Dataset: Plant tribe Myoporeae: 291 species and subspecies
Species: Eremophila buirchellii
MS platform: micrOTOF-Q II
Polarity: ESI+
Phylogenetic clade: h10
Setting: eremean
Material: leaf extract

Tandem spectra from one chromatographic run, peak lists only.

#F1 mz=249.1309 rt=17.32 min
95.013 100
83.049 37
147.080 25
119.086 9
121.102 6
79.053 6
129.067 6
96.015 5
151.074 5
81.070 4
93.075 4

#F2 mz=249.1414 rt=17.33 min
95.013 100
83.049 42
147.080 29
119.087 9
121.101 7
96.016 6
129.070 6
79.054 5
81.069 5
151.074 4

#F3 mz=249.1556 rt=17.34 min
95.013 100
83.049 30
147.081 26
119.084 10
129.068 9
121.100 8
81.070 6
96.016 6
85.063 5
93.068 5
148.082 4
91.052 4

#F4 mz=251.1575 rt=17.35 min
95.012 100
83.049 32
147.081 22
96.016 8
85.064 8
121.100 8
81.069 5
148.083 5
93.070 5
119.088 5

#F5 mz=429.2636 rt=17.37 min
83.048 100
125.060 24
175.071 15
181.123 14
135.120 9
81.068 9
163.111 8
127.087 7
93.083 7
311.191 6
239.130 5
259.127 5

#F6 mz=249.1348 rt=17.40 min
95.013 100
83.049 35
147.080 19
121.101 6
81.069 5
96.017 5
79.053 4

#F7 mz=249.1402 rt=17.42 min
95.012 100
83.049 34
147.081 18
119.086 7
121.103 6

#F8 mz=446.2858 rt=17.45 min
83.049 100
257.116 45
239.106 44
163.110 20
311.194 18
375.226 18
393.251 16
173.057 15
191.071 14
211.112 13
201.057 11
125.058 11
253.156 10
239.207 9
219.067 9
135.115 9
229.130 9
258.119 9
240.104 8
291.173 7
69.037 7
84.053 7
277.153 7
222.090 6
95.085 6
93.067 6
376.445 5
174.052 5
290.216 5
319.172 5
215.083 5
291.136 5
394.279 5
153.123 5
275.109 5
126.057 5

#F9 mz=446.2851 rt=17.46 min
83.048 100
257.116 51
239.105 49
393.241 20
163.112 15
191.072 15
125.061 15
175.077 11
219.063 11
229.119 11
215.073 11
240.105 10
375.225 10
173.057 9
121.100 9
311.198 8
201.065 8
211.119 8
135.123 8
81.069 7
84.052 7
153.131 7
199.076 6
291.175 5
145.100 5
126.060 5
164.116 5
69.033 5
187.071 4
295.139 4
319.122 4
376.232 4
220.073 4
312.198 4

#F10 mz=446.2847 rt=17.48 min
83.049 100
257.117 54
239.106 48
375.233 22
311.196 21
125.058 20
393.243 18
163.115 16
191.070 15
258.122 12
135.117 9
173.059 8
376.230 8
201.054 8
229.123 8
219.062 7
211.111 7
201.130 7
240.110 7
175.079 6
215.070 6
221.102 6
253.150 6
394.249 6
181.123 6
84.051 5
164.121 5
153.125 5
69.035 4
231.142 4
201.092 4

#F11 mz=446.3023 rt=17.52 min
83.048 100
257.115 55
239.107 48
135.116 25
125.058 20
191.070 18
163.110 16
375.240 15
393.243 11
175.075 11
201.056 11
240.110 10
173.060 10
258.122 9
215.095 9
394.239 8
211.110 8
311.206 8
319.162 8
84.050 8
181.128 7
357.218 7
229.118 7
121.099 7
219.067 7
291.177 7
187.083 6
253.158 6
221.092 5
281.194 5
376.242 5
55.052 5
69.032 4
275.127 4
240.182 4
139.071 4

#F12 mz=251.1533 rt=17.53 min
95.013 100
83.049 34
147.082 17
79.053 9
96.018 8
119.086 8
121.102 8
85.065 6
148.085 6
129.073 4

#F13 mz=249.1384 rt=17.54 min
95.013 100
83.049 28
147.080 25
119.084 7
129.072 6
96.017 6
79.053 6
121.101 6
93.070 5
81.070 4

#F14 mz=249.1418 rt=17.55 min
95.013 100
83.049 34
147.080 18
121.100 6
119.087 6
96.015 5
79.054 5
81.069 4

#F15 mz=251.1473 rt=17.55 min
95.012 100
83.049 31
147.081 25
129.069 8
96.015 8
121.100 7
85.065 7
119.085 6
84.051 5
93.071 5
79.053 4
91.053 4

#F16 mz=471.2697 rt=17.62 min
83.049 100
299.128 70
281.116 34
300.128 22
317.132 14
243.060 12
261.077 9
205.135 8
217.088 8
84.054 8
215.054 7
351.210 7
436.242 6
217.153 6
282.113 6
163.000 6
295.140 5
247.061 5

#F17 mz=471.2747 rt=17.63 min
83.049 100
299.128 60
281.116 46
300.168 11
300.128 11
135.114 9
125.060 8
243.061 7
351.228 7
237.085 6
283.129 6
261.079 6
381.241 6
163.015 5
317.129 5
159.121 5
181.011 5

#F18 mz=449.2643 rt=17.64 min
83.048 100
351.193 17
295.133 12
197.056 9
352.195 8
277.124 7
135.115 7
369.250 7
285.097 7
235.129 6
84.049 6
230.081 5
253.123 5
295.187 5
239.168 5

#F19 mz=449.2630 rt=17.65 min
83.049 100
351.193 14
295.131 13
197.060 9
277.117 9
125.057 6
352.201 6
125.099 5
153.102 5
254.142 4

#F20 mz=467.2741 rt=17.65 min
83.049 100
229.084 21
295.131 21
257.077 21
329.183 15
293.151 14
291.135 12
311.159 11
69.033 11
265.166 11
337.176 9
249.133 9
266.181 9
265.210 8
357.171 8
267.166 8
393.204 7
331.157 7
135.116 7
309.144 7
84.049 7
245.134 7
347.228 7
121.099 6
313.144 6
312.163 6
213.091 6
394.211 6
348.212 6
275.092 6
99.079 6
194.076 6
129.044 6
395.228 5
147.043 5
147.079 5

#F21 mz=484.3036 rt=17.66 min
83.049 100
295.135 24
393.206 12
257.080 9
293.154 8
229.088 6
449.276 6
347.190 5
333.188 5
329.187 5
84.052 5
376.191 5
311.171 5
337.135 4
313.138 4

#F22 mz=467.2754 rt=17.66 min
83.049 100
257.084 37
295.133 26
229.084 23
393.204 18
293.153 14
84.053 14
211.071 12
291.140 12
265.162 10
275.087 9
375.203 9
309.148 9
331.162 9
185.131 8
247.156 8
347.199 8
258.081 8
296.145 7
267.138 7
213.076 6
349.209 6
337.138 6
357.181 6
277.132 6
137.129 5
275.158 5
239.066 5
249.161 5
313.155 5
294.152 5
329.184 5
311.165 4
376.184 4
249.123 4
263.143 4

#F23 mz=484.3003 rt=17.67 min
83.049 100
295.128 24
257.081 23
393.206 16
375.195 9
265.157 7
333.188 7
293.155 7
351.193 7
229.084 7
347.201 6
313.141 6
258.087 5
267.143 5
211.063 5
309.142 5
311.167 5
349.236 5
329.192 4
337.176 4
431.259 4
125.059 4
296.139 4

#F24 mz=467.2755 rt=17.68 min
83.049 100
257.081 33
229.087 21
295.135 19
393.212 14
293.156 13
347.203 9
309.150 9
291.137 9
265.156 8
375.198 8
267.140 7
275.089 7
211.073 7
84.053 6
376.196 6
329.186 6
331.142 6
313.143 5
258.082 5
121.099 5
263.137 5
213.088 5
311.171 4
337.145 4
394.207 4

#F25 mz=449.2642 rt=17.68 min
83.049 100
295.132 28
351.197 19
347.199 9
84.052 6
257.080 6
296.130 5
277.114 5
333.178 5
295.247 4
375.206 4
329.199 4

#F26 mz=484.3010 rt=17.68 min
83.049 100
257.081 30
393.204 25
295.132 23
293.151 17
375.195 11
229.088 9
309.148 9
313.144 8
311.175 7
331.158 7
275.091 6
394.212 6
265.157 6
347.202 6
84.055 5
294.159 5
239.070 5
357.189 5
291.131 5
211.074 5
337.155 5
349.212 5
197.056 5
296.137 4
135.115 4
351.193 4
121.105 4
283.172 4

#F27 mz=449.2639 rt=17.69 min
83.049 100
295.133 19
351.192 16
257.084 12
347.198 10
237.090 8
253.121 7
249.144 7
135.116 6
393.209 6
277.121 6
333.170 6
375.197 6
197.060 5
329.185 5
431.276 5
313.140 4
84.060 4
339.160 4
235.114 4

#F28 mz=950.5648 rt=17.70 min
467.277 100
449.264 73
468.278 49
484.306 26
450.274 14
486.773 8
469.283 7
485.302 7
738.019 6
432.261 6
394.219 5
431.256 5
83.055 5

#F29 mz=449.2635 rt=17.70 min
83.049 100
295.133 20
351.195 18
347.198 14
393.197 12
375.191 12
257.081 9
84.052 9
329.179 9
197.058 8
333.180 7
365.193 7
249.122 7
431.251 7
347.303 6
332.161 6
348.214 6
278.114 6
267.127 5
215.052 5
352.208 5
395.211 5
195.092 5
267.175 5
285.144 5
365.253 5
163.109 5
245.122 5
211.067 4
213.085 4
223.058 4
241.125 4
277.130 4
328.021 4

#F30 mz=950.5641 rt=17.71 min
467.277 100
449.268 32
468.278 24
484.303 15
450.271 14
485.313 9
431.260 5
451.263 4

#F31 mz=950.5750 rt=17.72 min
467.280 100
449.269 34
468.285 23
450.274 15
484.312 15
485.309 9
431.287 5

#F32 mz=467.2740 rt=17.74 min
83.049 100
257.080 44
295.134 25
229.086 18
393.207 16
293.150 15
265.159 12
309.146 10
375.197 10
291.135 10
347.200 9
267.139 9
329.190 8
275.092 8
313.141 7
84.051 7
213.089 7
258.083 6
239.069 6
357.185 6
121.100 5
211.075 5
337.142 5
331.152 5
283.171 4
394.208 4

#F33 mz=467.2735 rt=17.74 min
83.048 100
257.080 39
295.130 24
229.086 20
393.207 14
293.156 14
265.160 10
267.136 8
347.198 8
291.137 8
275.086 7
309.148 7
258.081 7
375.194 7
331.152 6
357.184 6
296.135 6
313.145 6
211.073 6
84.051 6
121.101 5
329.189 5
337.147 5
283.171 5
394.208 5
311.171 4
213.091 4
263.143 4

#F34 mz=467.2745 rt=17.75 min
83.049 100
257.080 38
229.084 25
295.131 24
265.155 17
393.203 15
293.150 15
375.191 14
347.195 13
309.151 11
291.137 9
313.144 8
258.079 8
275.089 8
263.141 7
267.139 7
121.099 7
331.155 6
329.186 6
249.158 5
311.167 5
249.129 5
296.137 5
84.051 5
365.206 4
281.154 4
357.180 4
394.204 4
431.260 4
376.204 4
189.085 4

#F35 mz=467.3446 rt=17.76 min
83.049 100
257.080 35
295.130 25
229.086 20
293.153 13
375.199 12
393.203 12
265.159 11
291.136 11
347.200 9
329.186 9
309.143 8
275.093 8
267.140 8
258.084 8
313.139 6
213.089 6
211.076 6
331.155 6
296.133 6
84.054 6
239.072 5
331.194 5
121.101 5
376.205 5
263.143 5
311.168 4
281.157 4
249.121 4
135.114 4

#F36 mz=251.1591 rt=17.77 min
95.013 100
83.049 36
147.081 26
96.015 11
148.083 7
121.101 7
79.054 5
85.065 4
93.069 4
81.072 4

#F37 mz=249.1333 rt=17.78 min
95.013 100
83.048 35
147.080 23
119.085 8
129.070 7
121.101 6
96.015 4

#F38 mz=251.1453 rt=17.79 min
95.012 100
83.050 28
147.080 21
121.101 10
119.087 7
96.016 7
148.084 6
85.062 5
129.065 5
81.071 4

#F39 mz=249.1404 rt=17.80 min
95.013 100
83.049 37
147.080 22
119.086 7
129.069 5
79.054 5
121.102 5
96.017 4

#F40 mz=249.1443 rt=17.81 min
95.013 100
83.049 33
147.080 23
119.084 6
93.069 5
121.102 5
81.070 5
